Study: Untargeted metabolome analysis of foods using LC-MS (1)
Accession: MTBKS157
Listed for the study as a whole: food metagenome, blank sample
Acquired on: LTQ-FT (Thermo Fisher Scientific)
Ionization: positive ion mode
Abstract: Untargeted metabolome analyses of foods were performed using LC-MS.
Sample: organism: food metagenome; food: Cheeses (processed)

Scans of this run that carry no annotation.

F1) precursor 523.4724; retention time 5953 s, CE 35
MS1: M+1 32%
mz_array <- c(150.9734, 182.9256, 185.1592, 211.1272, 221.2328, 239.2084, 297.3501, 338.1989, 349.3864, 433.9430, 456.1045, 495.4687, 504.4819, 505.4886)
intensity_array <- c(4, 4, 4, 100, 5, 61, 4, 3, 4, 4, 3, 5, 24, 9)

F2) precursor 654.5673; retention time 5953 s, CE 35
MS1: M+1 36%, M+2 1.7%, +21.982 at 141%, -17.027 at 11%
mz_array <- c(355.3647, 356.4219, 381.3297, 382.4143, 383.3639, 384.3557, 409.3757, 410.4407, 521.4019, 522.5679, 549.5366, 550.5202, 637.3747, 638.5541)
intensity_array <- c(78, 46, 15, 11, 19, 8, 37, 32, 2, 6, 43, 100, 10, 24)

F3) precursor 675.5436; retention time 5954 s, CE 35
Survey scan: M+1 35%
mz_array <- c(247.9969, 369.1169, 381.1379, 417.5126, 519.6968, 535.6218, 536.5655, 562.0303, 571.8550, 573.4267, 577.7047, 589.2189, 658.5779, 659.3904)
intensity_array <- c(7, 8, 6, 11, 6, 6, 43, 7, 6, 6, 6, 23, 100, 41)

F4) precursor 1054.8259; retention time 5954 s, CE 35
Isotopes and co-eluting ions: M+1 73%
mz_array <- c(319.3923, 570.7886, 599.4233, 601.1088, 601.7227, 736.6081, 737.5397, 749.1971, 888.7480, 913.9874, 987.2913, 1007.6456, 1013.6831, 1036.3070)
intensity_array <- c(2, 3, 9, 73, 100, 8, 7, 2, 5, 3, 3, 3, 2, 4)

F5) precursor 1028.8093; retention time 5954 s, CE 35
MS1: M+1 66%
mz_array <- c(573.5762, 575.4781, 579.4869, 618.8001, 885.4844, 1010.9408)
intensity_array <- c(3, 100, 1, 1, 1, 2)

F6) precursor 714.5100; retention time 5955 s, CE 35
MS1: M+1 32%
mz_array <- c(573.4820)
intensity_array <- c(100)

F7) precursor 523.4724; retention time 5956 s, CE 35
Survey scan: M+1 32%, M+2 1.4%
mz_array <- c(165.1747, 183.0660, 184.0374, 193.1550, 210.9970, 238.9283, 267.3116, 269.1346, 285.0892, 383.4144, 420.2649, 449.2117, 464.4234, 505.5730)
intensity_array <- c(4, 12, 13, 11, 100, 56, 7, 9, 5, 9, 6, 5, 10, 14)

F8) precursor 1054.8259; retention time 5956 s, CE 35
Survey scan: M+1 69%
mz_array <- c(454.1407, 475.4357, 599.7231, 601.4617, 731.2271, 736.4073, 808.9224, 913.5560, 939.3368, 1001.4658, 1036.6722)
intensity_array <- c(1, 1, 8, 100, 1, 6, 2, 2, 1, 1, 1)

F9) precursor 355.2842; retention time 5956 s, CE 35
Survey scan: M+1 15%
mz_array <- c(108.9630, 111.1317, 120.9700, 123.0744, 124.9540, 136.9133, 183.1732, 192.9216, 211.0835, 239.1005, 309.3064, 313.1682, 337.3201, 338.0014)
intensity_array <- c(3, 5, 1, 14, 2, 7, 2, 4, 100, 3, 3, 3, 11, 1)

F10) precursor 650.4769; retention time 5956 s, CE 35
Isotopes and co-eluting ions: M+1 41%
mz_array <- c(184.0930, 304.3199, 351.3590, 440.2103, 468.4207, 509.4987, 575.7662, 585.8452, 588.6356, 594.4148, 619.4108, 631.8664, 632.4959, 633.1672)
intensity_array <- c(100, 2, 3, 3, 8, 42, 3, 3, 2, 2, 4, 4, 20, 5)

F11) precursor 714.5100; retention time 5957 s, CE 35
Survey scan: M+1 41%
mz_array <- c(573.5660)
intensity_array <- c(100)

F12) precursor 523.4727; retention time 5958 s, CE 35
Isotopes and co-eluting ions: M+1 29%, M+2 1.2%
mz_array <- c(184.1006, 193.0742, 211.0492, 220.9428, 238.9963, 354.3275, 419.4515, 435.0961, 449.4092, 467.3985, 477.5673, 487.5014, 504.9926, 505.7667)
intensity_array <- c(16, 15, 100, 17, 77, 6, 15, 8, 6, 7, 5, 7, 22, 7)

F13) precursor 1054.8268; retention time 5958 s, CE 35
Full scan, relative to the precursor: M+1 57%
mz_array <- c(453.4142, 599.5513, 601.4481, 737.3574, 764.5938, 889.7830, 1009.1117, 1021.5795, 1036.9340)
intensity_array <- c(1, 5, 100, 1, 2, 2, 1, 1, 4)

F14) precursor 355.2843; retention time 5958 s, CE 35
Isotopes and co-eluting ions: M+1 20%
mz_array <- c(108.9767, 110.9797, 122.9733, 137.0579, 151.1120, 193.1684, 199.0519, 211.0390, 284.8788, 286.2077, 291.1166, 313.1246, 314.2299, 337.1859)
intensity_array <- c(9, 5, 16, 14, 7, 11, 1, 100, 8, 4, 1, 6, 2, 23)

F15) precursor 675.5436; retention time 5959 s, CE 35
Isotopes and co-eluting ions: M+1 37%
mz_array <- c(336.3914, 337.9723, 370.0729, 390.3634, 396.6619, 429.3079, 447.4394, 534.5966, 587.4818, 598.2975, 615.3983, 657.5572)
intensity_array <- c(4, 1, 2, 5, 1, 2, 2, 2, 1, 3, 1, 100)

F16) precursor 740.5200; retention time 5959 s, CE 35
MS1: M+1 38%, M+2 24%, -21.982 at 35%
mz_array <- c(599.5884)
intensity_array <- c(100)

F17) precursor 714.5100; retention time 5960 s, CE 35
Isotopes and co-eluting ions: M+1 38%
mz_array <- c(573.5192)
intensity_array <- c(100)

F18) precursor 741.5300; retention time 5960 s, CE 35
mz_array <- c(231.1650, 247.1444, 411.3873, 481.5481, 549.6202, 599.4321, 600.4896, 605.5368, 670.9907, 698.2983, 705.5170, 713.4958, 722.6321, 724.8458)
intensity_array <- c(5, 5, 8, 5, 22, 38, 100, 21, 10, 4, 8, 8, 5, 6)

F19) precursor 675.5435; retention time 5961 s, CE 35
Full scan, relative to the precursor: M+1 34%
mz_array <- c(336.2570, 364.3012, 446.5248, 514.0256, 517.3946, 587.4953, 598.4193, 601.6096, 615.4838, 657.5031, 658.1486)
intensity_array <- c(3, 2, 2, 2, 2, 5, 14, 2, 4, 100, 3)

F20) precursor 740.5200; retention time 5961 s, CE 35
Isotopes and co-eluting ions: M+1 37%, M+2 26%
mz_array <- c(549.6657, 554.7120, 564.4570, 598.9749, 599.6281, 642.4670, 673.3338, 676.3079, 696.7410)
intensity_array <- c(1, 3, 1, 18, 100, 1, 1, 1, 3)

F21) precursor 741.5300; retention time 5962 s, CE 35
mz_array <- c(307.3021, 333.2650, 337.7316, 378.4501, 400.4421, 481.7380, 496.1529, 497.3387, 600.1141, 600.7149, 639.5762, 697.6290, 723.3561)
intensity_array <- c(2, 7, 2, 5, 5, 3, 3, 7, 100, 67, 3, 21, 21)

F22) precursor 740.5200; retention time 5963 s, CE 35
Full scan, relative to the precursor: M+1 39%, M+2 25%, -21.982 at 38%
mz_array <- c(599.6292)
intensity_array <- c(100)

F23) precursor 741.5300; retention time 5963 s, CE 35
mz_array <- c(375.3351, 404.4732, 421.3348, 490.6661, 524.4745, 596.9091, 600.4448, 654.4650, 700.2852, 709.5606, 723.8206)
intensity_array <- c(2, 2, 3, 5, 7, 3, 100, 4, 4, 2, 2)

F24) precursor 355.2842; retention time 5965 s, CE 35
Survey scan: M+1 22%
mz_array <- c(109.0458, 111.0825, 123.0955, 137.0370, 150.9612, 155.0135, 192.9100, 211.1049, 279.0218, 295.2133, 313.2399, 314.1474, 331.1209, 337.3290)
intensity_array <- c(14, 13, 16, 16, 3, 2, 8, 100, 2, 4, 10, 4, 6, 15)

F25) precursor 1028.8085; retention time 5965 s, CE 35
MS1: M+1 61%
mz_array <- c(573.6682, 575.5339, 687.7843, 887.6250, 996.8826, 1010.8506)
intensity_array <- c(3, 100, 2, 2, 4, 5)

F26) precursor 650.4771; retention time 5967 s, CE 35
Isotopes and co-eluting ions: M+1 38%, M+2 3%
mz_array <- c(184.0531, 243.1907, 322.3348, 460.5449, 468.4860, 481.5812, 486.1205, 491.5349, 502.4995, 509.3975, 594.4614, 616.4829, 631.4827, 632.5335)
intensity_array <- c(100, 14, 3, 4, 2, 4, 2, 3, 3, 29, 2, 8, 15, 7)

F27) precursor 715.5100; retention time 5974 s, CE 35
mz_array <- c(573.5239, 574.6050)
intensity_array <- c(100, 58)

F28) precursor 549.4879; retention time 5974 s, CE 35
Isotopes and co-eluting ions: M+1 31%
mz_array <- c(165.1282, 179.1854, 211.0168, 215.8009, 247.2186, 265.3137, 293.3231, 313.2795, 335.4038, 474.1477, 475.5272, 493.1038, 514.3642, 531.7299)
intensity_array <- c(7, 9, 32, 13, 38, 100, 17, 13, 9, 11, 25, 7, 15, 41)

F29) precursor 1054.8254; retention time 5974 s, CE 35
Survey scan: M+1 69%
mz_array <- c(320.3181, 321.3456, 355.2231, 454.3832, 601.5441, 602.5725, 732.5884, 773.5912, 890.6707, 914.8275, 950.0828, 985.3070)
intensity_array <- c(2, 1, 1, 2, 100, 71, 1, 2, 7, 4, 3, 3)

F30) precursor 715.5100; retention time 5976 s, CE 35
mz_array <- c(573.5168, 574.6160, 697.8240)
intensity_array <- c(100, 40, 1)

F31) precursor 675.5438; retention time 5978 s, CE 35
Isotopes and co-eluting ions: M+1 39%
mz_array <- c(331.4017, 341.3294, 371.1012, 381.3127, 423.8231, 524.4767, 535.8170, 536.4679, 589.4295, 633.5069, 657.2775, 659.0245, 659.6352, 660.5804)
intensity_array <- c(6, 6, 11, 14, 10, 21, 10, 13, 16, 19, 10, 31, 100, 7)

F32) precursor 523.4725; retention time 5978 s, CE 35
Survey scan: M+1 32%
mz_array <- c(151.0759, 193.1032, 210.9525, 212.0369, 220.7926, 239.0486, 240.2055, 257.2978, 266.9634, 295.1504, 422.2411, 479.2579, 506.2956, 507.2031)
intensity_array <- c(6, 5, 81, 11, 10, 100, 13, 5, 7, 11, 3, 3, 20, 31)

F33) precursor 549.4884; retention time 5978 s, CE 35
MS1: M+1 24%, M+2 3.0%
mz_array <- c(177.0952, 211.1250, 237.1528, 239.0962, 247.2857, 265.2252, 285.2532, 297.3461, 307.3486, 321.2759, 477.2097, 499.5456, 503.4086, 531.5592)
intensity_array <- c(11, 35, 24, 17, 15, 100, 24, 14, 12, 13, 15, 10, 8, 20)

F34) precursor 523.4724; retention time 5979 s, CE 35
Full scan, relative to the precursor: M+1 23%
mz_array <- c(183.0354, 184.1901, 210.9617, 221.0331, 239.1077, 266.7231, 361.3991, 439.4953, 449.0864, 457.7347, 463.6528, 487.0813, 504.5517, 505.4199)
intensity_array <- c(8, 5, 95, 21, 100, 9, 4, 4, 9, 4, 4, 5, 4, 37)

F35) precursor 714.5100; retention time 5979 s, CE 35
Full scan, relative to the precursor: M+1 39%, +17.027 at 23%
mz_array <- c(573.5107)
intensity_array <- c(100)

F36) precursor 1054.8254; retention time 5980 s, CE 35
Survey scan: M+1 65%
mz_array <- c(355.2295, 599.6531, 600.8893, 601.6296, 705.6211, 736.3571, 737.4810, 888.4924, 914.1194)
intensity_array <- c(2, 10, 11, 100, 2, 2, 1, 2, 1)

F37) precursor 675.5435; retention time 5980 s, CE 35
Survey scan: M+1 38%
mz_array <- c(228.0996, 363.3976, 481.5791, 533.8069, 536.4326, 559.4880, 562.3389, 588.5985, 589.8193, 600.3336, 607.4901, 618.3531, 658.2916, 659.5274)
intensity_array <- c(10, 10, 14, 9, 12, 9, 13, 9, 17, 17, 9, 9, 23, 100)

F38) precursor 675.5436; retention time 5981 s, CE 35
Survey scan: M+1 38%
mz_array <- c(270.8666, 272.1061, 275.2837, 291.2285, 307.2546, 350.0142, 433.2366, 442.5325, 447.4332, 488.2833, 534.6335, 594.3524, 657.4414, 658.0945)
intensity_array <- c(2, 2, 2, 1, 1, 2, 2, 2, 2, 2, 5, 2, 100, 5)

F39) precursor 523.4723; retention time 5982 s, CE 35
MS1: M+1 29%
mz_array <- c(184.0075, 201.2199, 211.1275, 221.2687, 239.1119, 246.0961, 295.2392, 381.1705, 419.0560, 465.4927, 488.3942, 494.5143, 504.5989, 505.4604)
intensity_array <- c(11, 3, 70, 14, 100, 4, 6, 10, 3, 4, 3, 6, 6, 12)

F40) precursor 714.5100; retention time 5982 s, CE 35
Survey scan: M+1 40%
mz_array <- c(573.4830)
intensity_array <- c(100)

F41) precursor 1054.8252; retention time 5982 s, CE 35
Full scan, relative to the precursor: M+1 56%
mz_array <- c(527.9703, 574.2281, 599.6876, 601.4532, 735.3423, 736.3044, 807.5121, 889.4298, 913.6156, 986.5560)
intensity_array <- c(1, 1, 3, 100, 2, 1, 2, 3, 2, 1)

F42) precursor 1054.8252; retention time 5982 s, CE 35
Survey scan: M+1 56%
mz_array <- c(472.3842, 507.1428, 599.6808, 601.4956, 602.5519, 603.2013, 624.2266, 644.5140, 645.7855, 732.6118, 797.6140, 930.5382, 1014.3727, 1037.3479)
intensity_array <- c(1, 3, 3, 100, 97, 3, 2, 7, 2, 2, 2, 2, 10, 7)

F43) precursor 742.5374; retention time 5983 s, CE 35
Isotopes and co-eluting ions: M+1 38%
mz_array <- c(599.8827, 601.4952)
intensity_array <- c(2, 100)

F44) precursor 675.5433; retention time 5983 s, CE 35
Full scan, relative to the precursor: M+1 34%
mz_array <- c(336.1114, 405.0727, 459.5143, 469.5356, 476.7639, 516.8088, 573.6909, 587.7323, 598.5219, 616.6616, 639.2000, 641.5991, 657.4422)
intensity_array <- c(4, 2, 1, 1, 9, 1, 2, 4, 10, 2, 3, 2, 100)

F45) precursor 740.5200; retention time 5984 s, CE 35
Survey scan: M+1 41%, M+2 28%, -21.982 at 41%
mz_array <- c(599.5138)
intensity_array <- c(100)

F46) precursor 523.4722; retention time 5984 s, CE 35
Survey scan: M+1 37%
mz_array <- c(165.0529, 183.0352, 183.8945, 185.0488, 192.8894, 211.1351, 221.0190, 239.1544, 257.2555, 267.2936, 377.3250, 448.3359, 504.5187, 505.2591)
intensity_array <- c(12, 7, 5, 3, 8, 100, 6, 94, 3, 13, 2, 4, 7, 12)

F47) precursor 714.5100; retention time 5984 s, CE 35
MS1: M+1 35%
mz_array <- c(573.5605)
intensity_array <- c(100)

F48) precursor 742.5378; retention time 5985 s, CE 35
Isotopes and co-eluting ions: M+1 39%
mz_array <- c(601.4576)
intensity_array <- c(100)

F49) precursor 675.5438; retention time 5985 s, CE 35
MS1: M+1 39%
mz_array <- c(293.2598, 336.3994, 419.2415, 444.4026, 492.4407, 587.8270, 598.8236, 631.8307, 642.6429, 657.4564, 658.3333)
intensity_array <- c(2, 5, 2, 1, 1, 1, 1, 1, 3, 100, 1)

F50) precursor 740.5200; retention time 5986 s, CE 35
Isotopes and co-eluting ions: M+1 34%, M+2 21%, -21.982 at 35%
mz_array <- c(337.2158, 599.5693, 697.2640)
intensity_array <- c(1, 100, 1)

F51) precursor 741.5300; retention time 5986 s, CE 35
mz_array <- c(400.1900, 460.4951, 479.1962, 499.3794, 517.4534, 549.7000, 599.6295, 600.5184, 621.8881, 639.5062, 664.5007, 670.1383, 672.1464, 683.2277)
intensity_array <- c(2, 2, 5, 2, 3, 4, 32, 100, 2, 2, 3, 3, 2, 3)

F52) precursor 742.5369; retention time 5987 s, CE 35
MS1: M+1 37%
mz_array <- c(600.5884, 601.5358)
intensity_array <- c(10, 100)

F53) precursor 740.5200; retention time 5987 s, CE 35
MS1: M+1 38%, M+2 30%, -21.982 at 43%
mz_array <- c(337.2607, 599.5358)
intensity_array <- c(2, 100)

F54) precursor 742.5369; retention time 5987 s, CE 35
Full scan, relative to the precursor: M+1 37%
mz_array <- c(601.0353, 601.8250, 602.8455, 603.6182, 656.7709, 727.0998)
intensity_array <- c(2, 9, 20, 100, 1, 2)

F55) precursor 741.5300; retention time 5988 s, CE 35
mz_array <- c(367.4397, 391.3187, 445.3710, 453.5437, 466.2527, 491.5455, 495.4766, 600.6035, 661.8549, 682.7620, 689.8277)
intensity_array <- c(3, 5, 9, 3, 12, 2, 4, 100, 2, 2, 5)

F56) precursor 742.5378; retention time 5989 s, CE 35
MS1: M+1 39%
mz_array <- c(441.2001, 601.5594, 602.5457, 603.5939)
intensity_array <- c(1, 16, 52, 100)

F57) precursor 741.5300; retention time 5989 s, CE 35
mz_array <- c(380.1254, 436.2492, 453.3420, 458.9382, 463.4013, 549.8297, 577.5593, 599.6269, 600.6067, 619.3585, 635.5355, 643.4451, 655.8345, 723.6368)
intensity_array <- c(2, 2, 1, 2, 10, 4, 2, 21, 100, 3, 2, 5, 1, 3)

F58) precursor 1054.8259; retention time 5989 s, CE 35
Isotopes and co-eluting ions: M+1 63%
mz_array <- c(553.8685, 563.3733, 574.2063, 599.6296, 601.0304, 601.7103, 736.4534, 807.6595, 889.5698, 1036.5936)
intensity_array <- c(1, 1, 1, 8, 33, 100, 3, 2, 3, 2)

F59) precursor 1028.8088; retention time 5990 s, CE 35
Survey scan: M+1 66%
mz_array <- c(454.1798, 551.5468, 575.5454)
intensity_array <- c(1, 1, 100)

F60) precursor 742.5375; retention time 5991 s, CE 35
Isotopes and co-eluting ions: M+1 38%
mz_array <- c(601.5699, 602.5963)
intensity_array <- c(100, 48)

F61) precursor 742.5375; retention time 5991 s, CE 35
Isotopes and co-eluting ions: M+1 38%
mz_array <- c(601.5538, 602.7083, 603.5693, 727.4642)
intensity_array <- c(11, 19, 100, 2)

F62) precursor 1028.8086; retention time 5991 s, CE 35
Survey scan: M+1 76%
mz_array <- c(560.6124, 561.9626, 575.5362, 600.3472, 817.2379, 865.6683, 887.6451, 972.5924, 1010.8206)
intensity_array <- c(2, 6, 100, 2, 2, 2, 1, 1, 3)

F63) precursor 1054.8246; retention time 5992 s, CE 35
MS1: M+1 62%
mz_array <- c(454.3148, 572.1355, 601.5995, 602.6218, 913.8059, 941.8733, 1038.2070)
intensity_array <- c(1, 2, 100, 69, 1, 3, 1)

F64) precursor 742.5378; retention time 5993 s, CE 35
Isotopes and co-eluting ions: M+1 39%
mz_array <- c(601.5905, 602.6082)
intensity_array <- c(100, 60)

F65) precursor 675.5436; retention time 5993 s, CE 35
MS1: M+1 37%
mz_array <- c(321.3709, 383.4697, 410.7328, 454.4655, 474.7363, 526.2843, 535.5493, 576.8484, 587.5353, 588.5378, 598.5536, 630.6226, 657.4589, 658.6024)
intensity_array <- c(2, 3, 1, 1, 1, 1, 3, 1, 2, 2, 8, 1, 100, 16)

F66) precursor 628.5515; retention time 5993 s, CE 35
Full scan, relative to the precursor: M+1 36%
mz_array <- c(327.2370, 355.3088, 356.2918, 383.3461, 384.3629, 411.4138, 523.5046, 524.5222, 611.2808, 612.2675)
intensity_array <- c(6, 95, 21, 52, 20, 3, 100, 49, 2, 1)

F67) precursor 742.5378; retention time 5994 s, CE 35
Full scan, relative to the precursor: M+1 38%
mz_array <- c(601.5370, 602.5419)
intensity_array <- c(100, 45)

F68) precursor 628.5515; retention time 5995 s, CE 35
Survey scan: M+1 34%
mz_array <- c(327.2272, 355.2966, 383.3483, 411.4274, 523.4944, 597.3770, 611.0488)
intensity_array <- c(5, 87, 49, 2, 100, 1, 5)

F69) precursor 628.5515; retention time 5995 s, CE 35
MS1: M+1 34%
mz_array <- c(327.2676, 355.3080, 356.3647, 383.3359, 384.4008, 411.4271, 523.5233, 524.5911, 597.2335, 611.2764, 612.2510)
intensity_array <- c(5, 96, 20, 58, 16, 3, 100, 37, 1, 3, 2)

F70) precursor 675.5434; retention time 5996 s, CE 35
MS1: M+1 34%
mz_array <- c(215.1458, 332.3682, 411.2220, 489.4490, 514.8669, 535.5690, 587.4941, 598.3898, 599.3487, 657.4108, 658.5705, 659.5256)
intensity_array <- c(4, 22, 11, 6, 6, 46, 19, 6, 6, 100, 96, 6)

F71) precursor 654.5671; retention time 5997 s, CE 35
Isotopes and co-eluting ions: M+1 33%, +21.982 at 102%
mz_array <- c(355.4198, 381.4125, 383.4135, 409.4622, 521.4751, 549.5250, 637.1235, 637.7369)
intensity_array <- c(91, 16, 16, 49, 3, 100, 10, 8)

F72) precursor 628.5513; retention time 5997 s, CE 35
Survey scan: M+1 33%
mz_array <- c(327.3534, 355.3164, 356.3516, 383.3771, 384.3937, 411.3181, 523.4908, 524.5886, 611.1566, 612.2563)
intensity_array <- c(6, 95, 24, 59, 19, 4, 100, 54, 2, 2)

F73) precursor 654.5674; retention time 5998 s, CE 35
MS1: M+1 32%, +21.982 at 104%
mz_array <- c(353.3513, 355.3337, 381.3351, 383.3277, 409.4617, 437.4460, 521.5161, 549.4949, 550.1083, 636.7321, 637.5810)
intensity_array <- c(2, 97, 12, 18, 46, 1, 5, 100, 1, 3, 15)

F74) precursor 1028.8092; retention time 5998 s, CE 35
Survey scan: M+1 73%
mz_array <- c(573.5138, 574.3569, 575.5027, 604.7316, 705.7833, 1010.2719, 1011.0535)
intensity_array <- c(1, 5, 100, 1, 1, 2, 2)

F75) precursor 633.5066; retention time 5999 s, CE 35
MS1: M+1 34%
mz_array <- c(238.9645, 349.6512, 355.3981, 377.3434, 383.2948, 405.3554, 419.4544, 431.1196, 523.5051, 544.8865, 545.5128, 553.5016, 574.8030, 615.2219)
intensity_array <- c(4, 3, 10, 72, 23, 46, 3, 3, 93, 4, 100, 2, 4, 3)

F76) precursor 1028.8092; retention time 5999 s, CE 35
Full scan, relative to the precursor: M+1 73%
mz_array <- c(313.2324, 575.5135, 576.6238, 1011.7573)
intensity_array <- c(1, 98, 100, 3)

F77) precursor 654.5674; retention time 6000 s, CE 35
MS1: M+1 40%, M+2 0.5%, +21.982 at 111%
mz_array <- c(355.2943, 356.3961, 373.0435, 381.3409, 382.4178, 383.3475, 384.2782, 409.4160, 410.4617, 522.6024, 549.4902, 550.5168, 637.3311, 638.5507)
intensity_array <- c(76, 44, 2, 14, 14, 15, 11, 38, 29, 3, 34, 100, 9, 21)

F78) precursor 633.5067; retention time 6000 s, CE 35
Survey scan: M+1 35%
mz_array <- c(349.3036, 355.3850, 377.3908, 383.4667, 405.2833, 433.3241, 523.4846, 527.5021, 545.4938, 546.2977, 557.5135, 584.0008, 606.2612, 615.6328)
intensity_array <- c(3, 28, 62, 20, 42, 3, 87, 3, 100, 1, 1, 1, 1, 3)

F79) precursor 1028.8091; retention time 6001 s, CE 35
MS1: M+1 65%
mz_array <- c(357.2306, 371.3270, 454.3304, 575.5176, 576.5695, 621.5823, 724.2236, 729.5402, 730.4032, 748.5850, 888.9017, 942.0055, 982.8823, 1011.7651)
intensity_array <- c(1, 1, 2, 100, 67, 1, 1, 2, 2, 2, 1, 1, 1, 2)

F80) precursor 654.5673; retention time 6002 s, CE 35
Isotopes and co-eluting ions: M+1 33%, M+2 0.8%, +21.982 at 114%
mz_array <- c(355.3423, 356.3755, 381.4025, 382.3644, 383.3627, 384.3822, 409.3605, 410.4780, 521.7709, 522.6811, 549.5141, 550.5528, 637.3144, 638.4944)
intensity_array <- c(100, 48, 17, 12, 18, 10, 43, 27, 3, 3, 62, 93, 14, 15)

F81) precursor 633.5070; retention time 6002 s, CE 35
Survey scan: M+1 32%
mz_array <- c(335.3382, 349.2327, 355.3984, 377.3786, 383.4113, 405.4144, 433.3760, 445.6659, 461.5180, 492.4698, 523.4999, 545.4642, 614.6528, 615.4489)
intensity_array <- c(1, 2, 20, 51, 12, 42, 3, 2, 3, 1, 91, 100, 2, 2)

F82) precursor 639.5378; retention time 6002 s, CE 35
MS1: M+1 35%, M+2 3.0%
mz_array <- c(355.3370, 356.2760, 383.2357, 389.4080, 410.4028, 411.4957, 429.0381, 439.4892, 457.1431, 484.2841, 485.1221, 507.2858, 550.7119, 621.6509)
intensity_array <- c(4, 2, 2, 3, 3, 88, 26, 25, 8, 9, 100, 3, 6, 5)

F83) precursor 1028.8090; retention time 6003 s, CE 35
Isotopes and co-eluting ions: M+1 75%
mz_array <- c(303.1062, 331.1461, 454.4539, 575.5497, 576.5310, 788.4425, 968.9734)
intensity_array <- c(3, 1, 1, 100, 57, 1, 1)

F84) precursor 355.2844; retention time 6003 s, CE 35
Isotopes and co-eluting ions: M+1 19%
mz_array <- c(108.9639, 111.0181, 123.0645, 136.9364, 151.1452, 193.2080, 211.1083, 224.9653, 266.9436, 308.2717, 309.1577, 331.3568, 337.2780)
intensity_array <- c(14, 1, 10, 9, 4, 4, 100, 2, 3, 1, 2, 3, 12)

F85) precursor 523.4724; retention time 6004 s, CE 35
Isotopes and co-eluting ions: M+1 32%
mz_array <- c(182.7791, 210.8897, 221.2232, 239.1167, 277.1398, 373.9520, 408.3877, 435.4423, 449.6609, 479.5421, 492.2719, 504.6603, 505.3850, 506.4349)
intensity_array <- c(6, 100, 24, 97, 11, 5, 4, 8, 4, 5, 5, 6, 37, 5)

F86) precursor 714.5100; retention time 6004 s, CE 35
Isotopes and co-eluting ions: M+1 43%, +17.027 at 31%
mz_array <- c(573.5601)
intensity_array <- c(100)

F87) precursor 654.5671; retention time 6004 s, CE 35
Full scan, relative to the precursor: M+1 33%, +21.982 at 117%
mz_array <- c(355.3412, 356.3540, 381.3550, 382.3619, 383.3272, 384.4412, 409.4146, 410.4610, 438.4993, 549.5403, 550.5480, 636.6103, 637.5940, 638.4389)
intensity_array <- c(100, 45, 15, 6, 12, 13, 41, 31, 3, 65, 92, 5, 27, 19)

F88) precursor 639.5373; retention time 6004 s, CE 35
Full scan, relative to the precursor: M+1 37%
mz_array <- c(389.2442, 411.4843, 428.9949, 439.5132, 457.1736, 467.4319, 485.2676, 621.5630)
intensity_array <- c(2, 28, 8, 5, 1, 100, 22, 1)

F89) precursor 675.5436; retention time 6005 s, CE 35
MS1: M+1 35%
mz_array <- c(251.2089, 253.0458, 347.2723, 403.3406, 423.4399, 544.2030, 587.6323, 591.2747, 592.1545, 599.5864, 617.1818, 619.1948, 658.5201, 659.6641)
intensity_array <- c(13, 18, 11, 19, 11, 18, 15, 18, 11, 22, 17, 29, 26, 100)

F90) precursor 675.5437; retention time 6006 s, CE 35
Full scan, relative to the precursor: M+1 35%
mz_array <- c(336.1959, 447.4620, 490.6713, 492.5273, 554.4517, 585.2618, 598.6350, 657.5546)
intensity_array <- c(2, 1, 1, 3, 1, 2, 7, 100)

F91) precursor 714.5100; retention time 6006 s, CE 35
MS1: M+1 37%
mz_array <- c(573.5170)
intensity_array <- c(100)
